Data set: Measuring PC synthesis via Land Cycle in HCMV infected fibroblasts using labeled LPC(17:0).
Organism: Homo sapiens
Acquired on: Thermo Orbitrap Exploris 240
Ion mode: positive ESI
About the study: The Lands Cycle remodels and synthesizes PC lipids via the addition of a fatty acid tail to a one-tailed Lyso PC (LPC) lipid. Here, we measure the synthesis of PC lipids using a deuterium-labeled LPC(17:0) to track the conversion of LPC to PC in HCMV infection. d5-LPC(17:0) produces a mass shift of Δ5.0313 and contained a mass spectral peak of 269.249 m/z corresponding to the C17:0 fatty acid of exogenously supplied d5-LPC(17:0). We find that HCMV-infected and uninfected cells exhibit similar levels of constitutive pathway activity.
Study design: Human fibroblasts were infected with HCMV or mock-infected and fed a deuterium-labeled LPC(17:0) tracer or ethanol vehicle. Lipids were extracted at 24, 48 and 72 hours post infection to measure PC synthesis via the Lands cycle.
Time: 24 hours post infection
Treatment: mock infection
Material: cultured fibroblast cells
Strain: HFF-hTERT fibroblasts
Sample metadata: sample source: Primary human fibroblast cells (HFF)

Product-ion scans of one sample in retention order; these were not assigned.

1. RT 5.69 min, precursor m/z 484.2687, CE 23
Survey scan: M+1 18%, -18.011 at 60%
56.9843 7
173.1599 8
193.8200 7
428.2895 11
467.3590 18
484.2753 100

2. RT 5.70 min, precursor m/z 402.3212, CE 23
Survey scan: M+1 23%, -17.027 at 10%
69.9047 100
108.8795 93
139.9114 85
228.9662 99
248.8529 91
384.3365 89

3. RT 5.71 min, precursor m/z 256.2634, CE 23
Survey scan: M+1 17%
256.2632 100

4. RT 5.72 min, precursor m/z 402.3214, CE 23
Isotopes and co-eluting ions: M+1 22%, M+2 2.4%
113.8774 84
135.1040 78
228.9590 85
228.9718 100
347.1753 89
352.1022 70
360.8493 68

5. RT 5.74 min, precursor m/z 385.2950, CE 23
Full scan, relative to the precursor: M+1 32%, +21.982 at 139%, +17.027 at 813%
50.0464 2
52.9317 2
57.0697 8
65.8900 3
71.0854 5
81.0698 3
83.0854 3
85.1010 7
95.0855 6
97.1011 5
109.1010 3
118.0115 3
201.8939 2
267.2678 4
284.6978 3
341.3055 4
385.2941 100

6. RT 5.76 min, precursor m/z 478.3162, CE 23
129.9417 98
157.0309 100
218.0003 91
455.7480 92

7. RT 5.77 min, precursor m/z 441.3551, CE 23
65.0914 2
80.9419 2
88.9811 2
175.9226 2
228.9576 2
228.9704 5
260.9042 2
333.3918 2
423.6796 2
434.2367 3
441.3549 100

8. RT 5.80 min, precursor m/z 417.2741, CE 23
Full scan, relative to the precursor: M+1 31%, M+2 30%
55.9879 29
56.9503 33
58.0480 34
64.0786 27
140.0256 39
145.8370 30
228.9636 100

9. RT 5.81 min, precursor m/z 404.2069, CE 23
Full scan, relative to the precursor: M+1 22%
58.9692 80
124.1654 100
216.1723 79
275.7883 85
304.1385 90
388.6744 91

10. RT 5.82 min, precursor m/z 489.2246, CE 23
86.9587 2
111.1112 1
202.0889 3
203.1103 2
228.9671 2
297.6874 2
321.1241 2
365.8228 2
377.1877 51
377.2164 3
418.9946 2
433.2499 70
489.2253 100

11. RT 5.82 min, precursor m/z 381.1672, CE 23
71.8949 2
118.0294 2
202.0657 3
205.0450 2
255.8914 2
256.8035 2
381.1671 100

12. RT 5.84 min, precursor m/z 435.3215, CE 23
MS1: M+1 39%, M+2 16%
83.1187 86
218.8879 85
228.9676 100
277.1699 88
305.6763 88
341.7248 91

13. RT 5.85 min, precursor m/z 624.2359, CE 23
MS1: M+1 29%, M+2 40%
66.0473 56
80.9517 55
120.9486 63
128.1498 65
184.9492 57
202.0892 100
228.9697 74
274.8777 54
285.3434 55
526.8980 63
600.8780 62

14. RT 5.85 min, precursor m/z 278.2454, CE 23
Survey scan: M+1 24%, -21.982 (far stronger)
58.0900 15
98.0703 16
149.0233 59
155.1431 15
155.1511 15
174.8842 16
228.9563 24
228.9703 50
278.2449 100

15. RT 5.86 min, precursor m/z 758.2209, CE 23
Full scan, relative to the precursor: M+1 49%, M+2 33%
80.9479 4
149.0453 9
167.0557 5
184.0733 93
221.0847 17
225.0435 9
228.9704 7
239.0953 21
249.2983 4
281.0506 49
295.1031 6
299.0616 100
341.0190 15
355.0698 35
359.0286 32
415.0367 38
429.0882 54
503.1077 59
592.6635 4
606.6826 4
619.9684 4
633.3077 4
640.6460 4
758.2146 4

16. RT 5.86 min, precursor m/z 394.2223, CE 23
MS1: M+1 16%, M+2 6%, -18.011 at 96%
90.9767 87
213.8934 79
234.8038 98
255.0682 85
264.8907 93
294.2948 100

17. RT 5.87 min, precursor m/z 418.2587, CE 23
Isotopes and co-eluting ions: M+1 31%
53.2794 76
56.6689 88
103.4215 83
105.0708 100
174.9377 100
193.6081 85
202.3291 86
232.3864 96
415.5562 95

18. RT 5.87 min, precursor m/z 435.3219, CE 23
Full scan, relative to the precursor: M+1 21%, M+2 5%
56.2925 60
57.3869 58
66.5460 65
67.8260 54
86.1496 58
94.0671 54
154.6228 58
181.0312 56
183.6837 63
185.6920 52
228.9676 100
290.5190 58

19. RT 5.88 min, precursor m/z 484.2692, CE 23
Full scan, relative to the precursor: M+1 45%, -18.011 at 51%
83.1016 9
110.8706 10
178.7913 9
228.9648 14
301.7704 9
484.2740 100

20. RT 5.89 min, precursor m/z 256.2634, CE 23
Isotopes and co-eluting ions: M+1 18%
256.2631 100

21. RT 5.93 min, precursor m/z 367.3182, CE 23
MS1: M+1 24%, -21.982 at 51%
367.3179 100
367.3773 9

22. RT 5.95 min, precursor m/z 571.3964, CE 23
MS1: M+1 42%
102.9140 1
156.1108 1
218.2484 1
228.9714 1
370.1738 1
380.1953 1
571.3961 100

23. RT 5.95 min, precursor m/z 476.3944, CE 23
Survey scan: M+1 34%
51.9308 60
87.0947 55
444.3447 100
456.6729 58

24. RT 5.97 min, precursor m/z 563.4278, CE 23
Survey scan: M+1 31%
563.4276 100

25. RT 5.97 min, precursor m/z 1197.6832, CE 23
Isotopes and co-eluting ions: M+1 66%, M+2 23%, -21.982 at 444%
228.9652 1
336.0657 15
563.4291 1
884.6041 14
884.7076 1
885.6094 1
906.5734 1
1011.8234 1
1163.6155 1
1179.6693 20
1180.6735 2
1197.6799 100

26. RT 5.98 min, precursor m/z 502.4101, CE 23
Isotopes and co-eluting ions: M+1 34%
59.9102 27
117.1528 22
167.0554 30
203.0803 23
253.2727 21
264.2687 100
281.0524 27
299.0613 82
300.2686 21
322.2410 23
415.0367 77

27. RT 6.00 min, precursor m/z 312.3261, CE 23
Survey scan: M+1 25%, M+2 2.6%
228.9686 1
312.3258 100

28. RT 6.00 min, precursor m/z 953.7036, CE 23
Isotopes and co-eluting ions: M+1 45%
228.9623 7
253.1543 5
337.7133 6
413.2663 53
431.4491 5
509.2050 22
563.4276 100
594.7136 6
859.4221 6

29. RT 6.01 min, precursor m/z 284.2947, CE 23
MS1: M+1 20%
284.2945 100

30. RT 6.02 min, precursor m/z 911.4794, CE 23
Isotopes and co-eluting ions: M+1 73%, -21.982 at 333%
117.0912 1
118.0665 1
175.1332 1
228.9684 1
232.2175 1
239.0671 1
374.2744 1
385.2793 1
413.8682 1
458.3931 1
509.2039 2
527.2140 1
757.3574 1
849.4194 1
911.4787 100

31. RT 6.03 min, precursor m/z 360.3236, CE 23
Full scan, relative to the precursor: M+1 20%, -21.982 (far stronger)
360.3234 100

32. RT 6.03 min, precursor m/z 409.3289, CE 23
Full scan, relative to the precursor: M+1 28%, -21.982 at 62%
50.9784 1
228.9596 1
228.9715 1
240.0019 1
332.6942 1
409.3296 100

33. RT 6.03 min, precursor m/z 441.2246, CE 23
228.9656 1
307.3356 1
323.2034 1
336.9773 1
367.3560 1
400.9426 1
441.2247 100

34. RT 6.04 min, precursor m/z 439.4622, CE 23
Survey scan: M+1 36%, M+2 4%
91.9547 45
97.1092 43
132.0712 44
170.0240 44
194.1087 40
202.0658 100
228.9607 70
319.8054 45
375.9279 43

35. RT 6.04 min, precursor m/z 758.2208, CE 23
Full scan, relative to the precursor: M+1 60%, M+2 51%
149.0451 12
184.0733 66
202.0658 6
221.0845 19
225.0431 6
239.0949 14
281.0510 40
295.1033 6
299.0615 100
313.1151 3
339.0966 4
341.0190 8
354.9553 3
355.0699 29
359.0284 34
415.0364 40
416.0327 4
429.0888 55
472.9544 4
500.0042 3
503.1075 50
528.8317 4
734.5146 4
758.2198 6

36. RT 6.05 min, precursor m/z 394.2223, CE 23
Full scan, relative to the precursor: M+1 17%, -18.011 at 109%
69.8915 100
92.8912 100
210.8150 96

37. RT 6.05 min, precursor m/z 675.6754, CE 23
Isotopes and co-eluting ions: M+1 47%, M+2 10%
90.9330 20
118.0948 25
139.9124 23
152.1653 23
184.0735 100
228.9618 24
253.7840 26
330.7753 23
343.3189 24
502.1379 23
529.0165 22
557.7260 21
624.2650 22

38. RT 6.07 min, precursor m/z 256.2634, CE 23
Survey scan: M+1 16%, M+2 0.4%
256.2631 100

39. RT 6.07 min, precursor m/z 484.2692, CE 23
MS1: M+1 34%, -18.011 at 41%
73.0178 7
103.8506 7
104.0571 6
467.3556 10
484.2745 100

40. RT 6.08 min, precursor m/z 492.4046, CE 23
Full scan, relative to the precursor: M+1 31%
94.9032 74
95.0869 53
135.0808 100
202.0657 94
236.8514 52
251.2208 61
488.4488 57
